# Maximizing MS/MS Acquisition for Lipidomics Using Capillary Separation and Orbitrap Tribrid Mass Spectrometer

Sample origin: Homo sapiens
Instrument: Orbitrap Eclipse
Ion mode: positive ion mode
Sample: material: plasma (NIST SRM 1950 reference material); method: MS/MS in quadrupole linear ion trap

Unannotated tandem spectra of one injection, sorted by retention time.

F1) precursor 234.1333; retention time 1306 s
[217.143, 100]; [173.072, 77]; [155.038, 46]; [110.980, 34]; [178.035, 21]; [147.046, 19]; [206.098, 15]; [95.069, 15]; [57.000, 14]; [101.030, 14]; [54.942, 12]; [150.036, 11]; [165.944, 11]; [95.916, 11]; [122.160, 10]; [191.116, 9]; [42.958, 9]; [82.974, 8]

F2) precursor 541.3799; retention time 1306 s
[485.393, 100]; [429.293, 22]; [341.321, 4]; [373.271, 2]; [340.398, 2]

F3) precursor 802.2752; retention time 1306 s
[184.098, 100]; [83.111, 12]; [185.071, 11]; [95.116, 9]; [81.054, 9]; [97.074, 8]; [68.971, 8]; [246.254, 8]; [125.064, 8]; [469.274, 7]; [264.271, 6]; [93.108, 6]; [281.121, 6]; [263.206, 5]; [148.060, 5]; [109.083, 5]; [119.048, 4]; [84.058, 4]

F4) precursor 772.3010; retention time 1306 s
[184.057, 100]; [490.079, 55]; [534.025, 24]; [239.052, 16]; [268.223, 14]; [294.205, 13]; [97.055, 13]; [225.000, 10]; [69.042, 10]; [83.035, 9]; [221.029, 8]; [86.100, 6]; [295.114, 6]; [167.057, 6]; [154.106, 4]; [149.162, 4]; [111.100, 4]; [520.310, 4]

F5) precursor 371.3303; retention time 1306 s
[129.119, 100]; [111.016, 91]; [175.095, 75]; [101.052, 53]; [147.026, 48]; [284.976, 44]; [73.013, 29]; [57.002, 27]; [71.070, 27]; [91.027, 23]; [301.059, 19]; [189.134, 18]; [149.041, 18]; [355.123, 15]; [166.979, 12]; [163.121, 9]; [151.057, 9]; [83.050, 7]

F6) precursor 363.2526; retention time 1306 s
[148.943, 100]; [250.999, 89]; [57.002, 57]; [307.106, 44]; [123.096, 9]; [95.068, 8]; [202.097, 6]; [81.009, 6]; [306.726, 6]; [121.113, 6]; [345.158, 5]; [83.021, 5]; [231.072, 5]; [107.014, 5]; [195.150, 5]; [68.998, 5]; [167.101, 4]; [279.337, 4]

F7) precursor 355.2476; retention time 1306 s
[284.988, 100]; [91.117, 69]; [73.048, 62]; [56.936, 25]; [269.047, 17]; [187.041, 14]; [249.176, 12]; [267.092, 12]; [85.109, 9]; [95.078, 8]; [71.074, 7]; [149.036, 7]; [159.095, 7]; [69.008, 7]; [97.130, 7]; [109.145, 6]; [277.186, 6]; [111.059, 6]

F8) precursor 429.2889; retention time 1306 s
[165.980, 100]; [163.921, 78]; [289.362, 20]; [401.463, 19]; [149.830, 17]; [261.319, 15]; [151.970, 14]; [317.373, 14]; [373.424, 11]; [411.452, 11]; [331.399, 9]; [345.393, 9]; [359.427, 9]; [201.967, 8]; [109.932, 7]; [70.095, 6]; [81.930, 6]; [85.973, 5]

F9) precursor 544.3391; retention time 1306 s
[184.033, 100]; [104.116, 50]; [488.351, 25]; [432.270, 14]; [526.462, 13]; [485.240, 10]; [86.038, 10]; [487.360, 7]; [397.328, 3]; [123.089, 3]; [500.445, 2]

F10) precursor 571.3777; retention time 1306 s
[469.369, 100]; [125.015, 92]; [515.339, 60]; [487.354, 57]; [543.373, 49]; [460.252, 43]; [418.237, 32]; [461.383, 26]; [459.333, 21]; [95.056, 17]; [444.296, 17]; [81.024, 14]; [486.164, 11]; [543.907, 10]; [431.184, 10]; [177.016, 10]; [225.179, 9]; [497.396, 9]

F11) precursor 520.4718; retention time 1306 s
[430.335, 100]; [184.086, 88]; [74.040, 87]; [104.083, 55]; [165.019, 24]; [429.379, 24]; [185.122, 19]; [105.078, 14]; [75.030, 13]; [503.343, 13]; [166.120, 13]; [465.309, 7]; [95.114, 6]; [86.098, 6]; [163.075, 6]; [80.992, 6]; [191.115, 5]; [57.007, 5]

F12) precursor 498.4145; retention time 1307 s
[183.968, 100]; [123.109, 83]; [104.063, 56]; [184.986, 43]; [104.981, 37]; [480.319, 33]; [138.122, 30]; [80.985, 22]; [186.014, 17]; [106.101, 14]; [86.087, 10]; [445.405, 10]; [214.088, 9]; [442.408, 9]; [259.872, 8]; [463.300, 8]; [100.127, 8]; [198.907, 7]
